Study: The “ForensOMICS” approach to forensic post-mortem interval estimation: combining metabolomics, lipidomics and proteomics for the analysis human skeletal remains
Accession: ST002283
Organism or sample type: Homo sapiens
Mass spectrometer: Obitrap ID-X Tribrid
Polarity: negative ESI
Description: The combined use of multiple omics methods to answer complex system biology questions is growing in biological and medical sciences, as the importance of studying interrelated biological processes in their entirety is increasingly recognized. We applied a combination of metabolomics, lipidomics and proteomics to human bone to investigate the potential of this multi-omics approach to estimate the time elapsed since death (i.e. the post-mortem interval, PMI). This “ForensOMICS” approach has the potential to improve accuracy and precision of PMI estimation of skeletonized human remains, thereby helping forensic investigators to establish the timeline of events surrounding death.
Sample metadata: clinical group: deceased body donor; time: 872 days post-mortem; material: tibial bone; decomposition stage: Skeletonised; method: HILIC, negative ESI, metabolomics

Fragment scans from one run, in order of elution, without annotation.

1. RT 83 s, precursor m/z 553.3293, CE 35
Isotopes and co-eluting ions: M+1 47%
"m/z","rel_int"
"158.974","100"
"364.662","51"
"546.703","50"
"343.663","50"
"281.305","46"

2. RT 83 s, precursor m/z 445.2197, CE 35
"m/z","rel_int"
"112.985","100"
"68.995","33"
"240.928","5"
"198.232","5"
"97.936","5"
"136.832","4"
"104.953","4"
"211.165","4"
"228.226","4"

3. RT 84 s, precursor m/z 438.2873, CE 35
"m/z","rel_int"
"126.869","100"
"127.067","94"
"232.080","93"
"112.130","91"
"91.927","88"

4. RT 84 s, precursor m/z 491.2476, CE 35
"m/z","rel_int"
"100.933","100"
"158.975","94"
"115.920","67"
"331.265","11"
"343.661","9"
"302.852","9"
"324.681","9"
"93.857","9"
"73.927","8"
"122.095","8"
"88.991","8"

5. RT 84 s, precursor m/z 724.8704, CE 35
"m/z","rel_int"
"112.985","100"
"316.948","94"
"642.599","82"
"433.252","76"
"384.875","70"
"414.449","68"
"338.087","67"
"660.790","67"
"160.046","67"
"105.976","62"
"83.993","62"

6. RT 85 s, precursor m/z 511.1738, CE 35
"m/z","rel_int"
"333.072","100"
"465.169","93"
"102.956","50"
"238.930","32"
"315.060","31"
"112.985","30"
"436.781","18"
"82.970","15"
"256.028","13"

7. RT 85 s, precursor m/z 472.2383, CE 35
"m/z","rel_int"
"254.066","100"
"107.907","88"
"295.058","88"
"459.742","80"
"221.185","77"
"90.905","73"
"169.201","71"

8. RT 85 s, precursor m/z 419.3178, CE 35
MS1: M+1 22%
"m/z","rel_int"
"89.024","100"
"357.282","19"
"273.119","9"
"79.055","9"

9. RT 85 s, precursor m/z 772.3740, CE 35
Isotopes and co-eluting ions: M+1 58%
"m/z","rel_int"
"726.479","100"
"115.920","83"
"462.286","81"
"745.947","81"
"529.360","78"
"316.808","71"
"132.934","58"
"127.986","56"
"142.850","49"
"104.860","36"
"89.953","34"
"89.979","33"

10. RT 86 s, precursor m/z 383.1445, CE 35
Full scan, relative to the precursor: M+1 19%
"m/z","rel_int"
"84.008","100"
"178.897","49"
"259.802","46"
"236.221","45"
"178.948","42"
"310.184","39"
"166.980","38"
"169.023","35"

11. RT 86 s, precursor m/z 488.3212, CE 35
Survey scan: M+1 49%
"m/z","rel_int"
"422.960","100"
"115.954","91"
"93.900","89"
"483.774","89"
"72.943","87"
"79.081","86"
"407.017","82"
"91.973","73"

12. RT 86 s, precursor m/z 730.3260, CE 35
"m/z","rel_int"
"462.287","100"
"684.436","88"
"552.337","74"
"158.975","70"
"196.151","37"
"216.946","37"
"100.933","36"
"155.892","33"
"265.018","33"

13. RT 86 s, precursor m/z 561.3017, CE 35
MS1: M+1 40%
"m/z","rel_int"
"343.350","100"
"112.985","96"
"402.307","95"
"154.099","95"
"78.914","92"
"310.143","91"
"513.376","87"
"288.933","86"
"417.694","85"
"141.133","83"
"380.147","80"

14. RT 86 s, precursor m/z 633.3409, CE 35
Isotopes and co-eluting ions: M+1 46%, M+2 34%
"m/z","rel_int"
"86.969","100"
"100.981","99"
"337.009","96"
"188.869","94"
"503.776","90"
"399.937","88"
"339.154","87"
"380.465","86"
"101.104","83"

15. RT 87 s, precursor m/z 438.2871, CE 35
"m/z","rel_int"
"388.381","100"
"121.987","95"
"92.063","93"
"328.387","86"
"141.002","83"
"177.111","82"
"236.873","82"
"339.137","81"
"78.895","80"

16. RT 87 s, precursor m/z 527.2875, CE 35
"m/z","rel_int"
"391.233","100"
"254.916","73"
"322.903","58"
"186.929","38"
"481.281","37"
"285.815","17"
"321.876","16"
"276.908","16"
"179.051","14"
"120.971","14"
"146.909","14"
"94.044","13"
"467.867","13"
"154.190","12"

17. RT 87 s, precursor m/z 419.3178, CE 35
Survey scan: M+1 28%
"m/z","rel_int"
"244.009","100"
"89.024","89"
"376.106","37"
"109.028","20"
"81.968","20"
"206.110","20"
"86.103","20"
"227.873","19"

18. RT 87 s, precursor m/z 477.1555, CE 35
"m/z","rel_int"
"477.156","100"
"223.866","28"
"333.943","16"
"167.087","14"

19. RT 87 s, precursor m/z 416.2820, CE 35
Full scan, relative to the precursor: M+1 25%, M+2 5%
"m/z","rel_int"
"84.009","100"
"318.382","29"
"400.962","27"
"216.201","27"
"388.177","27"
"121.905","26"
"316.668","26"
"78.924","24"
"224.114","22"
"148.189","22"

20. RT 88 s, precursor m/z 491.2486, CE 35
"m/z","rel_int"
"100.933","100"
"158.975","81"
"115.920","45"
"445.352","10"
"450.691","9"
"412.940","7"
"99.925","7"
"301.944","7"
"285.193","6"
"331.263","6"
"98.969","6"

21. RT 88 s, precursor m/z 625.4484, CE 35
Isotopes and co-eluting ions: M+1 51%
"m/z","rel_int"
"293.175","100"
"236.104","90"
"221.154","65"
"447.158","53"
"315.061","46"
"579.251","27"
"569.783","24"
"196.964","24"
"217.124","23"
"154.097","22"
"123.839","21"

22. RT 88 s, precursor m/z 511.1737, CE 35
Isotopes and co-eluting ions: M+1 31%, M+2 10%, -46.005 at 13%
"m/z","rel_int"
"333.072","100"
"465.168","65"
"315.061","27"
"102.956","13"
"168.879","10"
"357.683","9"
"280.754","8"

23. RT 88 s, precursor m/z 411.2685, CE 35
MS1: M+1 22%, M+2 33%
"m/z","rel_int"
"89.057","100"
"273.875","86"
"78.918","82"
"127.826","80"
"73.924","72"

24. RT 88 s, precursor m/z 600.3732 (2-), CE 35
"m/z","rel_int"
"173.408","100"
"147.317","47"
"147.307","44"
"554.367","39"
"147.326","22"
"610.427","16"
"213.981","16"
"526.338","16"
"343.378","15"
"147.289","15"
"147.298","15"
"147.335","15"
"595.206","14"
"277.581","13"
"286.030","13"
"147.280","12"
"229.789","12"
"191.731","11"

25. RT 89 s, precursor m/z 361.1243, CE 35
"m/z","rel_int"
"61.988","100"
"167.893","10"
"108.082","8"
"325.979","8"

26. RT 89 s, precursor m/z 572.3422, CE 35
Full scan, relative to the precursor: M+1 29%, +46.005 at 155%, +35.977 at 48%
"m/z","rel_int"
"526.337","100"
"480.296","66"
"219.889","29"
"238.042","29"
"109.082","28"
"262.852","26"
"239.862","24"
"130.151","23"
"167.075","22"

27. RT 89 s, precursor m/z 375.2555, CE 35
"m/z","rel_int"
"102.956","100"
"260.882","49"
"193.001","43"
"63.004","41"
"345.110","39"
"68.971","38"
"141.955","37"
"252.877","36"
"72.039","35"

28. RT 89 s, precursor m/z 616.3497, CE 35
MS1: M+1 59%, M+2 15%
"m/z","rel_int"
"481.298","100"
"571.347","70"
"480.295","31"
"463.285","14"
"376.242","11"
"515.479","10"
"343.212","9"
"291.243","8"
"309.724","8"
"95.987","7"

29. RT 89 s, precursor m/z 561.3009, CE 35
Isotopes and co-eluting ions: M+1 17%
"m/z","rel_int"
"441.907","100"
"112.985","97"
"269.330","95"
"453.819","91"
"261.054","90"
"389.923","86"
"424.420","84"
"147.894","80"
"424.387","80"

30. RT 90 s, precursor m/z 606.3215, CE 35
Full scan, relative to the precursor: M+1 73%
"m/z","rel_int"
"316.292","100"
"428.799","93"
"158.040","84"
"143.107","81"
"379.234","79"
"156.947","76"

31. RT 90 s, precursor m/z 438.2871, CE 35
"m/z","rel_int"
"150.002","100"
"351.221","95"
"349.945","93"
"69.979","93"
"318.781","89"
"312.173","85"
"70.084","83"

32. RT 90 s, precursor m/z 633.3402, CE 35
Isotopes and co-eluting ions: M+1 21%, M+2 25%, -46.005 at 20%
"m/z","rel_int"
"352.809","100"
"348.722","91"
"514.133","88"
"303.938","86"
"361.023","79"

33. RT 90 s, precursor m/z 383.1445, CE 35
"m/z","rel_int"
"109.128","100"
"230.245","90"
"251.895","88"
"110.016","83"
"63.996","82"
"140.918","79"
"369.440","78"

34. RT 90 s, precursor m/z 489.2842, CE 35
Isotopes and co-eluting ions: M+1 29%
"m/z","rel_int"
"112.985","100"
"68.995","41"
"265.762","7"
"309.936","6"
"145.958","5"
"212.088","5"
"193.834","4"
"201.140","4"

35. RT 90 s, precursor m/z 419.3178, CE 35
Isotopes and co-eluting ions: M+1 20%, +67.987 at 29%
"m/z","rel_int"
"89.024","100"
"357.282","59"
"375.274","40"
"199.811","27"
"231.130","26"
"65.016","26"
"97.921","24"

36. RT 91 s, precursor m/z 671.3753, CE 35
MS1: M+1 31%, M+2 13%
"m/z","rel_int"
"291.216","100"
"473.276","91"
"664.389","91"
"194.777","89"
"159.951","85"

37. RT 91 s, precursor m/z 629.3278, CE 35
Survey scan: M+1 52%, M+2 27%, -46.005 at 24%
"m/z","rel_int"
"299.972","100"
"392.064","97"
"348.181","96"
"94.897","94"
"327.864","93"
"343.352","91"
"123.146","85"
"170.984","82"

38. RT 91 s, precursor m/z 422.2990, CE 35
"m/z","rel_int"
"244.010","100"
"358.284","90"
"245.017","77"
"68.038","67"
"137.959","64"
"299.871","63"
"292.751","62"

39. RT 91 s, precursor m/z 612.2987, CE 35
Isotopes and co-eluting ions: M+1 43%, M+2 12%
"m/z","rel_int"
"112.985","100"
"153.860","11"
"456.981","10"
"206.924","10"
"320.106","10"
"229.980","10"
"161.134","9"
"301.878","9"

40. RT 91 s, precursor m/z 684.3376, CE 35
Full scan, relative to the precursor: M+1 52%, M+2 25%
"m/z","rel_int"
"112.985","100"
"660.197","11"
"90.903","11"
"83.027","11"
"276.259","10"
"150.904","10"
"466.841","10"
"353.340","9"
"94.940","9"
"393.121","9"
"111.970","9"
"386.269","9"
"115.066","9"

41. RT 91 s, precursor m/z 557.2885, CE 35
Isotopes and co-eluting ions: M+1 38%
"m/z","rel_int"
"261.758","100"
"444.369","99"
"527.956","97"
"396.957","82"

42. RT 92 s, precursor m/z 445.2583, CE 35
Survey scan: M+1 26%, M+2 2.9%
"m/z","rel_int"
"112.985","100"
"68.995","38"

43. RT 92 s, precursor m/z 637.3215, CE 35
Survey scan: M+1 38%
"m/z","rel_int"
"112.985","100"
"186.018","33"
"141.128","33"
"122.115","31"
"392.311","30"
"84.869","30"
"404.285","30"
"123.957","28"

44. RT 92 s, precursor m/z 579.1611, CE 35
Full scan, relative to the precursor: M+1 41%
"m/z","rel_int"
"112.985","100"
"464.686","25"
"421.097","23"
"511.393","23"
"267.141","22"
"264.986","22"
"93.883","21"
"246.233","21"
"334.022","21"
"105.066","20"
"431.512","19"

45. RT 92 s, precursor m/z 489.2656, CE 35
"m/z","rel_int"
"112.985","100"
"68.995","32"

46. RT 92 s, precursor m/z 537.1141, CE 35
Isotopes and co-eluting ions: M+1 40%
"m/z","rel_int"
"112.985","100"
"493.351","28"
"316.714","25"

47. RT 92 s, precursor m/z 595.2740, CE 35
"m/z","rel_int"
"112.985","100"
"200.234","39"
"557.363","38"
"547.501","37"
"330.265","35"
"96.030","34"
"97.012","34"
"363.984","33"
"118.137","33"
"79.003","32"
"99.904","31"

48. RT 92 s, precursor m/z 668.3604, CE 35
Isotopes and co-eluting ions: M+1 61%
"m/z","rel_int"
"112.985","100"
"367.381","72"
"93.985","66"
"91.045","59"
"349.946","59"
"212.756","57"
"105.982","55"
"427.337","53"

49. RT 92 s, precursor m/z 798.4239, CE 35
"m/z","rel_int"
"112.985","100"
"637.589","77"
"131.960","49"
"132.937","49"
"124.012","43"
"118.023","40"
"92.873","34"

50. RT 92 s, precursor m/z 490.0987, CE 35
"m/z","rel_int"
"112.985","100"
"68.995","40"
"82.874","11"
"202.123","11"
"173.158","10"

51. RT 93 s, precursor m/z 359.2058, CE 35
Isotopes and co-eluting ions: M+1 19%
"m/z","rel_int"
"187.097","100"
"112.985","62"
"359.206","37"
"125.097","36"
"217.107","33"
"68.995","25"
"145.086","24"
"225.112","20"
"199.133","15"
"297.206","13"
"201.112","11"
"115.076","11"
"243.123","10"
"171.102","8"
"185.117","7"
"271.162","7"
"297.785","7"
"188.231","7"

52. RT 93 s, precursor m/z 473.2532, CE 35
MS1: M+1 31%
"m/z","rel_int"
"112.985","100"
"68.995","25"
"359.206","18"
"187.097","10"
"125.097","5"
"113.974","4"
"408.360","4"

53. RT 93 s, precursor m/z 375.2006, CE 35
"m/z","rel_int"
"187.097","100"
"112.985","100"
"125.096","47"
"96.960","47"
"68.995","37"
"295.226","32"
"259.117","32"
"79.957","31"
"261.133","26"
"375.206","26"
"286.910","24"
"171.102","22"
"72.884","21"
"75.008","20"
"183.137","20"
"201.112","19"
"80.087","17"

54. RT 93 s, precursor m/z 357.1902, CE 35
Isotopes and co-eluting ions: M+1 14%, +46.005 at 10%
"m/z","rel_int"
"112.985","100"
"68.995","52"
"243.122","15"
"125.097","9"
"313.199","7"
"257.117","7"
"248.200","7"
"98.015","6"
"166.841","6"
"302.874","5"

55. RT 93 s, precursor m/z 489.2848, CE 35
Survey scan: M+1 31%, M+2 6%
"m/z","rel_int"
"112.985","100"
"68.995","36"

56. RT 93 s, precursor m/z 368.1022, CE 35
"m/z","rel_int"
"160.040","100"
"195.055","37"
"112.985","13"
"324.092","10"
"354.199","8"
"180.890","7"
"92.071","7"
"175.179","7"

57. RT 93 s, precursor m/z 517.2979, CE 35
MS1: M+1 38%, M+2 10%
"m/z","rel_int"
"112.985","100"
"113.989","11"
"335.914","8"
"503.787","8"
"411.225","8"
"363.441","8"
"132.929","7"

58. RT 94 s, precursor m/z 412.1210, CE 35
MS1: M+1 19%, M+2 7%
"m/z","rel_int"
"112.985","100"
"68.995","36"
"80.916","27"
"386.679","4"
"370.816","4"

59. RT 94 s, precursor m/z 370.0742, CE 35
"m/z","rel_int"
"112.985","100"
"68.995","55"
"254.210","5"
"286.181","4"

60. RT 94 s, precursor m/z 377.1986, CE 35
"m/z","rel_int"
"377.199","100"
"96.959","40"
"297.242","25"
"112.985","20"
"295.227","9"
"331.266","8"
"292.981","7"
"80.965","6"
"298.312","6"
"175.218","6"
"86.064","6"
"365.840","5"
"233.950","5"
"89.993","5"
"128.083","5"

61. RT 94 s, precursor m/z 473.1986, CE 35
"m/z","rel_int"
"112.985","100"
"68.995","32"
"359.207","13"
"187.097","10"

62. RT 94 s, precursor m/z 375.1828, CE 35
"m/z","rel_int"
"375.183","100"
"112.985","68"
"187.097","44"
"96.960","28"
"79.957","26"
"68.995","23"
"125.096","21"
"261.133","16"
"171.102","15"
"201.112","12"
"295.227","12"
"329.920","10"
"311.985","10"
"189.134","10"
"323.938","10"

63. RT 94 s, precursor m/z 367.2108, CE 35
"m/z","rel_int"
"367.211","100"
"112.985","68"
"295.175","28"
"289.180","25"
"295.226","21"
"90.060","19"
"304.867","19"
"242.210","17"

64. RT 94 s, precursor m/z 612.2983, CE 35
"m/z","rel_int"
"112.985","100"
"462.426","14"
"108.983","13"
"474.347","12"
"298.087","11"
"77.872","11"
"600.148","10"
"162.073","10"

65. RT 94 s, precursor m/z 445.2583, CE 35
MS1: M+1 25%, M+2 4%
"m/z","rel_int"
"112.985","100"
"68.995","41"

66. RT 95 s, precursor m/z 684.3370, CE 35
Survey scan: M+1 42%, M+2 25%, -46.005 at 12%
"m/z","rel_int"
"173.407","100"
"112.985","73"
"107.575","8"
"414.204","8"
"203.544","7"
"179.652","7"
"154.333","7"
"80.057","7"
"232.559","7"
"247.434","7"
"121.432","7"

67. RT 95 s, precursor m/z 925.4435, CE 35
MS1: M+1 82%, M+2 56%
"m/z","rel_int"
"925.443","100"
"575.331","15"
"288.261","13"
"197.998","13"
"785.897","12"
"619.055","12"
"145.164","9"
"115.089","9"
"120.128","8"
"95.119","6"

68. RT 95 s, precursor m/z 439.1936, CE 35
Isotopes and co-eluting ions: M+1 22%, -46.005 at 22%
"m/z","rel_int"
"112.985","100"
"68.995","30"
"281.211","10"
"260.301","6"
"428.023","6"
"73.074","6"
"194.001","6"
"232.931","6"

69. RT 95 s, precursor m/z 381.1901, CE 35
"m/z","rel_int"
"112.985","100"
"68.995","71"
"97.938","34"
"165.123","31"
"75.948","30"
"63.020","29"

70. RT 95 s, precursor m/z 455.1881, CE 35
"m/z","rel_int"
"112.985","100"
"68.995","28"
"391.233","11"
"409.243","9"
"341.194","8"
"108.071","6"

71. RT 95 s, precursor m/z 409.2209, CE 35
"m/z","rel_int"
"112.985","100"
"409.222","65"
"304.981","47"
"155.864","35"
"336.984","31"
"365.232","30"
"287.349","29"
"115.124","27"
"104.026","27"

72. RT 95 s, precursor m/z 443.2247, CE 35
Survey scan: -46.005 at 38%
"m/z","rel_int"
"112.985","100"
"68.995","25"
"111.008","19"
"443.228","7"
"253.785","5"
"91.930","5"
"125.060","4"

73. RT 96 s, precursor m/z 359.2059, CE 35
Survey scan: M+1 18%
"m/z","rel_int"
"112.985","100"
"187.097","92"
"125.097","61"
"68.995","41"
"359.206","38"
"171.102","27"
"217.107","25"
"209.117","20"
"225.112","15"
"97.065","14"
"254.984","14"
"145.086","13"
"201.112","11"
"115.076","10"
"123.081","10"
"185.118","10"
"86.912","9"
"199.134","8"

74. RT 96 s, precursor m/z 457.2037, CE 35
"m/z","rel_int"
"112.985","100"
"68.995","30"
"343.211","8"
"230.969","5"
"255.191","5"
"97.980","5"
"308.756","4"
"148.854","4"
"133.012","4"
"155.922","4"
